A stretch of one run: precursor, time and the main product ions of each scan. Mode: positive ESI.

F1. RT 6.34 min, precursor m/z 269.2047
Mz = [267.1935, 267.1508, 253.2170, 252.0677, 236.2004, 222.0603, 209.0984, 185.0797, 168.1535, 158.9554, 157.1688, 150.1355, 142.0722, 111.0815, 97.1024]
i = [999, 421, 494, 179, 379, 547, 326, 526, 305, 473, 147, 410, 473, 379, 421]

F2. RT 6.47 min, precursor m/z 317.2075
Mz = [317.2071, 315.1875, 299.1871, 284.2110, 276.0035, 264.2476, 254.2527, 234.9936, 224.1382, 223.0668, 199.0707, 188.1411, 179.0668, 161.1308, 150.0599, 149.0595, 127.0569, 77.0479]
i = [999, 90, 65, 130, 158, 124, 130, 99, 133, 59, 127, 109, 115, 133, 102, 214, 136, 62]

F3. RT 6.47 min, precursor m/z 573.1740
Mz = [573.1752, 570.7431, 559.4402, 558.4755, 548.4786, 425.3137, 388.2675, 365.1345, 343.2548, 341.1562, 297.0770, 225.0629, 193.0432, 185.8115, 177.0563, 151.1028, 149.0228, 148.9064]
i = [999, 149, 181, 146, 190, 136, 140, 193, 184, 159, 140, 130, 311, 143, 155, 140, 254, 155]

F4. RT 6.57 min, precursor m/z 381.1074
Mz = [379.1410, 373.2039, 361.2511, 341.2077, 332.4086, 319.1534, 296.1413, 76.9763]
i = [999, 627, 823, 882, 588, 529, 451, 274]

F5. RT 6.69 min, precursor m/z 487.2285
Mz = [487.2339, 485.2315, 484.2697, 481.3308, 472.5594, 462.3181, 442.1936, 384.2780, 359.1930, 327.2548, 305.2253, 279.1709, 277.1626, 222.9662, 222.1319, 132.1071, 95.0872, 75.9948]
i = [999, 132, 115, 147, 115, 105, 115, 105, 130, 115, 120, 105, 112, 105, 132, 130, 112, 127]

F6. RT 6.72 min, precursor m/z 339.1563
Mz = [339.1588, 337.1999, 337.1006, 337.0078, 303.2358, 301.1408, 301.0114, 293.0807, 237.2112, 223.1206, 221.1165, 209.1447, 193.9679, 181.0889, 177.1360, 167.1049, 142.9397, 102.9401]
i = [774, 269, 999, 250, 231, 306, 262, 256, 250, 212, 337, 212, 219, 231, 262, 269, 225, 269]

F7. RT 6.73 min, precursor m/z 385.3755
Mz = [385.3794, 383.2817, 383.2043, 380.9647, 367.2490, 357.2072, 325.3295, 324.3240, 313.7964, 303.0658, 301.1424, 298.7226, 267.2652, 228.8650, 202.9763, 106.9237, 97.1005, 93.0428]
i = [913, 69, 320, 66, 63, 89, 309, 999, 86, 65, 75, 63, 68, 63, 60, 69, 58, 77]

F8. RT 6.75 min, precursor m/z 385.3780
Mz = [385.3787, 383.3224, 383.2048, 374.6781, 356.2148, 342.2195, 326.3335, 325.3305, 324.3256, 324.0683, 313.8704, 283.3260, 254.2497, 209.0524, 185.1024, 165.8797, 158.9705, 101.8846]
i = [999, 93, 238, 103, 107, 93, 99, 210, 955, 99, 124, 90, 99, 118, 109, 109, 95, 107]

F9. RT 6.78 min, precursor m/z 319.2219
Mz = [319.2262, 317.2472, 317.1656, 301.0977, 299.2116, 295.8985, 273.2432, 261.1028, 215.1249, 209.1217, 119.9685]
i = [999, 24, 104, 68, 47, 87, 83, 106, 132, 76, 85]

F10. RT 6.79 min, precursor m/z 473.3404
Mz = [473.3451, 471.7589, 471.4131, 471.3459, 456.4181, 455.3259, 441.7365, 438.9132, 428.3448, 376.2056, 367.7225, 342.2236, 291.1558, 269.1527, 255.2093, 223.1325, 150.1796, 125.0861]
i = [999, 179, 163, 242, 231, 273, 258, 216, 231, 210, 205, 221, 179, 189, 174, 237, 226, 210]

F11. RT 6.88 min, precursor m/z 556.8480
Mz = [555.3044, 554.3631, 554.2938, 553.9284, 553.8824, 553.3801, 551.3644, 539.3588, 503.3176, 490.8177, 427.2172, 413.3083, 281.2466, 272.1982, 249.1098, 246.1376, 204.0443, 137.0969]
i = [474, 999, 373, 449, 559, 381, 389, 669, 373, 491, 406, 381, 373, 406, 364, 415, 466, 432]

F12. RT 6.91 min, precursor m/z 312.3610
Mz = [312.3619, 310.3524, 310.2528, 274.1454, 253.0359, 244.1399, 229.1664, 207.9175, 206.1219, 205.2000, 193.1622, 180.2168, 149.0781, 143.0157, 135.0607, 107.0885, 105.0326, 78.8969]
i = [999, 289, 75, 85, 82, 114, 92, 73, 92, 70, 99, 119, 141, 133, 75, 107, 75, 85]

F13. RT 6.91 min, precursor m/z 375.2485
Mz = [375.2516, 373.3518, 372.3448, 364.2348, 363.0354, 355.2467, 346.1968, 295.0843, 294.8006, 291.1995, 283.7989, 277.2220, 268.9601, 266.2253, 263.1200, 162.9781, 132.8378, 124.0886]
i = [999, 480, 182, 166, 222, 155, 123, 139, 170, 170, 214, 143, 111, 246, 198, 163, 123, 210]

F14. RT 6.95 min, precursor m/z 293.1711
Mz = [293.1731, 255.2124, 199.1608, 181.0433, 163.1458, 135.1254, 99.0420]
i = [999, 164, 169, 135, 177, 80, 139]

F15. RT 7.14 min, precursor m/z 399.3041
Mz = [399.3081, 397.2932, 397.2535, 391.4160, 386.1846, 364.3374, 363.3314, 358.7215, 354.3807, 342.1869, 312.2825, 311.2994, 281.2465, 281.1763, 271.2171, 271.0009, 267.2297, 189.1584]
i = [999, 49, 31, 35, 30, 29, 30, 29, 43, 34, 30, 56, 47, 34, 33, 34, 32, 31]

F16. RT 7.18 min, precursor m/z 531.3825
Mz = [531.3859, 529.3427, 528.3170, 525.3978, 522.3365, 511.3324, 497.3780, 487.3486, 464.7900, 400.2897, 397.2889, 354.2119, 332.2346, 302.0585, 287.1852, 247.1343, 190.1587, 189.1610]
i = [999, 39, 37, 34, 38, 35, 32, 33, 56, 34, 39, 32, 32, 32, 44, 31, 36, 36]

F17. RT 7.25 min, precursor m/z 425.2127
Mz = [425.2155, 423.3603, 423.2950, 423.2561, 408.2375, 387.2610, 386.3333, 376.1711, 371.1925, 365.3183, 355.2918, 345.2829, 321.2159, 265.2779, 250.1317, 232.1227, 176.7972, 131.0728]
i = [999, 134, 247, 286, 152, 176, 145, 173, 131, 148, 148, 141, 148, 194, 159, 134, 201, 205]

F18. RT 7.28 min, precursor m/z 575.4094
Mz = [575.4161, 573.3864, 572.3481, 550.0081, 538.3333, 534.2450, 453.5402, 385.3250, 367.2155, 331.3542, 311.2952, 307.2665, 277.1727, 223.1536, 223.1030, 199.1558, 186.1187, 131.8922]
i = [999, 52, 47, 59, 48, 47, 60, 45, 56, 58, 49, 47, 45, 63, 45, 45, 48, 48]

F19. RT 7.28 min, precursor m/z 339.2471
Mz = [339.2438, 337.0990, 314.6861, 310.8810, 272.9475, 210.1622, 141.1062, 139.1601, 121.9167, 78.9200]
i = [840, 984, 999, 637, 507, 507, 232, 391, 565, 709]

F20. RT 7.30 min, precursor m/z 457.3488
Mz = [457.3545, 448.2194, 438.3729, 409.2719, 378.3245, 377.1872, 343.1967, 283.1658, 281.1432, 279.2242, 268.7124, 268.1711, 239.1035, 211.1155, 200.0440, 153.1234, 142.9373, 131.0000]
i = [999, 279, 168, 230, 195, 168, 181, 168, 243, 150, 141, 164, 190, 172, 141, 164, 190, 208]

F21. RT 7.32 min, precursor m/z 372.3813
Mz = [372.3795, 370.3757, 370.3029, 355.3698, 354.3647, 341.1968, 336.3538, 330.2025, 326.3044, 324.3658, 324.3407, 324.2834, 303.7592, 296.9915, 283.2624, 219.0690, 189.0487, 139.0284]
i = [999, 115, 108, 185, 630, 150, 280, 111, 172, 124, 165, 108, 162, 111, 130, 159, 130, 162]

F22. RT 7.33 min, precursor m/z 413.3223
Mz = [411.3394, 411.3035, 391.1911, 387.9188, 387.6837, 357.2186, 348.2252, 315.2012, 310.3122, 303.2356, 301.2150, 287.1547, 285.1246, 274.7717, 249.8701, 222.0247, 163.1483, 127.0817]
i = [829, 716, 754, 848, 754, 867, 791, 923, 791, 810, 716, 791, 829, 810, 829, 697, 697, 999]

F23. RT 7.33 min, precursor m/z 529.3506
Mz = [529.3507, 527.2975, 525.8448, 524.7181, 505.6056, 505.3105, 451.3235, 388.2717, 329.2195, 327.2110, 286.1909, 265.1382, 231.1137, 215.1364, 203.1749, 203.1351, 173.1402, 121.1003]
i = [999, 432, 545, 390, 326, 397, 439, 383, 305, 369, 319, 326, 354, 340, 340, 326, 397, 347]

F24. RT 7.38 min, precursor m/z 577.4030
Mz = [575.4112, 573.3550, 560.3486, 551.8160, 437.3500, 419.3335, 415.3655, 405.2460, 398.3459, 397.3460, 217.1991, 210.1211, 209.1270, 187.1268, 163.0667, 157.8581, 150.0281, 119.0848]
i = [999, 82, 100, 79, 91, 82, 163, 102, 217, 588, 93, 100, 82, 93, 84, 82, 81, 81]

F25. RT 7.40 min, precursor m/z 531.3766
Mz = [529.3529, 529.2351, 527.4929, 517.1583, 399.7397, 385.2767, 374.9705, 371.9166, 367.2464, 358.2307, 340.0869, 337.2154, 308.1732, 277.1518, 227.8989, 214.0690, 201.1173, 105.0752]
i = [820, 832, 500, 618, 654, 583, 523, 500, 999, 500, 500, 523, 725, 512, 595, 547, 630, 642]

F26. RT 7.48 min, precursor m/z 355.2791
Mz = [355.2826, 353.2762, 350.3307, 336.2994, 335.3000, 331.3028, 313.2927, 295.2928, 295.2689, 279.1873, 272.7729, 256.1640, 239.1679, 209.1792, 195.0839, 189.9228, 139.9853, 110.0478]
i = [999, 36, 51, 50, 41, 106, 42, 58, 44, 30, 47, 62, 42, 34, 41, 56, 60, 46]

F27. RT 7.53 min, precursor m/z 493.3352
Mz = [493.3401, 491.8016, 491.3252, 491.1469, 490.8513, 490.7930, 479.8109, 474.2900, 460.2933, 414.3168, 413.3196, 395.7187, 377.9826, 330.2272, 199.1183, 185.1255, 108.0543, 102.0714]
i = [999, 765, 783, 405, 495, 423, 450, 387, 567, 684, 567, 441, 504, 540, 414, 378, 432, 468]

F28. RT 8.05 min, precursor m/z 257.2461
Mz = [257.2452, 234.2226, 223.2067, 219.2016, 202.1860, 186.0641, 177.1571, 174.1500, 173.1481, 162.8409, 125.0905, 117.0866, 115.0773, 109.1062, 103.0774, 103.0613]
i = [999, 293, 321, 532, 412, 55, 257, 165, 348, 321, 495, 376, 403, 422, 458, 385]

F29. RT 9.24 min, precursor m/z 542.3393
Mz = [540.3502, 539.3871, 539.3563, 539.2838, 539.0065, 538.8713, 522.8731, 510.8507, 465.3821, 450.0575, 392.2743, 294.9370, 261.1573, 258.0307, 191.0406, 171.9741, 159.1236, 158.9655]
i = [999, 619, 369, 379, 350, 400, 489, 340, 379, 340, 350, 439, 400, 369, 510, 369, 529, 479]

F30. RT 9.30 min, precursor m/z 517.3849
Mz = [517.3853, 515.6577, 515.3812, 453.3615, 410.1294, 404.7661, 381.2913, 379.9098, 301.1598, 279.2304, 242.9315, 234.7773, 233.1143, 212.0126, 209.8475, 193.8321, 175.0442, 121.0916]
i = [999, 109, 160, 91, 91, 109, 107, 101, 130, 91, 133, 128, 317, 109, 91, 91, 133, 93]

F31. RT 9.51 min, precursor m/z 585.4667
Mz = [585.4676, 583.5757, 582.9124, 582.4386, 582.3888, 571.5461, 564.7290, 557.7835, 554.3640, 519.4145, 486.3768, 424.2957, 380.9445, 311.9299, 311.2834, 255.2402, 199.1772, 144.8228]
i = [999, 46, 53, 51, 42, 50, 57, 43, 55, 46, 57, 51, 44, 42, 44, 72, 40, 52]

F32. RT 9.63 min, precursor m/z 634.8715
Mz = [634.8706, 633.0225, 631.4521, 611.0812, 603.8987, 603.4017, 600.8701, 600.3771, 599.9015, 590.7137, 528.2794, 498.9019, 430.9108, 362.9265, 226.9483, 199.9814, 158.9618, 90.9771]
i = [306, 203, 444, 237, 532, 999, 318, 578, 191, 214, 195, 647, 463, 371, 582, 195, 417, 207]

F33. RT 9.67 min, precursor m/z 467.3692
Mz = [467.3664, 465.4378, 465.3722, 465.2834, 460.0432, 448.3743, 427.3521, 333.1311, 295.9906, 292.9680, 167.0996, 88.0808]
i = [999, 81, 89, 112, 37, 63, 125, 136, 21, 78, 105, 50]

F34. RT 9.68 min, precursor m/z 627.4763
Mz = [627.4760, 625.9324, 625.4167, 625.0696, 624.9070, 607.8990, 600.7800, 579.2815, 521.3586, 366.1284, 352.9145, 340.3663, 321.1654, 318.2082, 226.9492, 211.0976, 163.1431, 163.0796]
i = [999, 159, 180, 294, 339, 176, 156, 149, 194, 135, 180, 131, 152, 131, 197, 131, 156, 135]

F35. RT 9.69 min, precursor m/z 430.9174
Mz = [429.3769, 429.3255, 390.4198, 362.9174, 316.9066, 311.3015, 294.9344, 270.8956, 266.9203, 227.2329, 227.1999, 226.9504, 185.2124, 169.1046, 165.0886, 158.9881, 158.9650, 120.0818]
i = [407, 173, 169, 121, 22, 104, 195, 143, 112, 99, 112, 999, 117, 177, 169, 69, 164, 43]

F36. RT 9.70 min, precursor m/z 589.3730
Mz = [589.3793, 587.6996, 587.5074, 587.4055, 574.4771, 568.3160, 566.3818, 559.3719, 552.8784, 552.7708, 551.8259, 511.2831, 475.3574, 361.2283, 359.1960, 303.1696, 246.1464, 242.9127]
i = [999, 448, 465, 456, 500, 465, 568, 448, 431, 474, 388, 370, 388, 396, 439, 379, 379, 422]

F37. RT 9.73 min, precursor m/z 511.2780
Mz = [509.4353, 509.3185, 508.5507, 470.3292, 469.3585, 469.3283, 461.2101, 450.5439, 392.2000, 376.9898, 376.8662, 362.9294, 290.2833, 270.3230, 242.9348, 226.9541, 142.9383, 105.0673]
i = [215, 382, 275, 194, 174, 154, 34, 288, 67, 94, 282, 208, 295, 349, 282, 208, 999, 322]

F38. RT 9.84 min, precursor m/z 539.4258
Mz = [539.4280, 537.8687, 537.3995, 537.3640, 536.8600, 536.5786, 536.3544, 529.0441, 506.4649, 431.7782, 429.7995, 404.9202, 380.2578, 304.1442, 268.9695, 221.1388, 200.9538, 158.9604]
i = [999, 242, 128, 508, 136, 152, 160, 155, 106, 117, 128, 103, 122, 98, 117, 128, 125, 114]

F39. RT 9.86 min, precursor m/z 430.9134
Mz = [413.3880, 365.1386, 360.9709, 341.2625, 311.2936, 294.9487, 228.0856, 227.9612, 226.9515, 226.9058, 191.1670, 158.9650, 102.9924, 75.9269]
i = [125, 111, 143, 80, 94, 97, 185, 202, 999, 174, 178, 251, 132, 150]

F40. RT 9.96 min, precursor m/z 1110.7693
Mz = [1107.8781, 1038.3326, 1017.0668, 1009.8499, 1006.2922, 985.2900, 838.8707, 770.8376, 605.4821, 604.5127, 434.7736, 427.0928, 362.9401, 286.9860, 226.9500, 219.0983, 195.1031, 158.9654]
i = [484, 389, 436, 341, 357, 317, 523, 523, 325, 317, 349, 333, 436, 309, 999, 293, 484, 563]

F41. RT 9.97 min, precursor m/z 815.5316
Mz = [815.5408, 813.5659, 813.0729, 812.9929, 812.5729, 804.1132, 793.3190, 792.1702, 779.5051, 771.8278, 697.7807, 588.8147, 490.8519, 320.2137, 274.9299, 235.1340, 171.1372, 140.1736]
i = [999, 444, 368, 264, 264, 284, 270, 451, 326, 278, 298, 326, 284, 278, 333, 333, 305, 264]

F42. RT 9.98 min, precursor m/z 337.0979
Mz = [335.2379, 335.1358, 311.9657, 267.1448, 197.1913, 156.8472, 113.1277, 79.9771]
i = [630, 673, 109, 999, 934, 825, 695, 130]

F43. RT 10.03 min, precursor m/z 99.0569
Mz = [99.5138, 99.0528]
i = [361, 999]

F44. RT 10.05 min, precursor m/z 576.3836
Mz = [576.3836, 574.4542, 574.4094, 574.0535, 573.9082, 573.6960, 573.4767, 573.1002, 572.2953, 556.4089, 552.3553, 548.7920, 547.3428, 541.3572, 540.8572, 529.2831, 442.8501, 332.8592]
i = [999, 126, 196, 196, 336, 161, 157, 323, 126, 131, 249, 188, 135, 148, 192, 188, 144, 188]

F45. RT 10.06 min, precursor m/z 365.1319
Mz = [365.1350, 363.3809, 363.2898, 359.2458, 354.2573, 308.1916, 296.0083, 286.0803, 268.8428, 243.0962, 226.9604, 158.9647, 141.0684]
i = [999, 46, 114, 105, 40, 68, 130, 87, 15, 148, 142, 226, 96]

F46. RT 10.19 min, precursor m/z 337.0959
Mz = [337.0942, 313.1942, 304.8984, 272.8684, 256.8463, 253.0107, 231.7317, 205.1174]
i = [999, 138, 300, 317, 430, 211, 49, 406]

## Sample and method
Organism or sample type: Homo sapiens
Acquired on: maXis
Study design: Skin swabs from many body sites of two healthy volunteers were analysed by LC-MS/MS to map the molecular composition of the skin surface in 3D. Beauty products used by the subjects and blanks are also included.
Extract: ethanol-water (1:1)
Method: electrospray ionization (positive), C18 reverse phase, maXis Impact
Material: skin swab
Clinical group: healthy
Study: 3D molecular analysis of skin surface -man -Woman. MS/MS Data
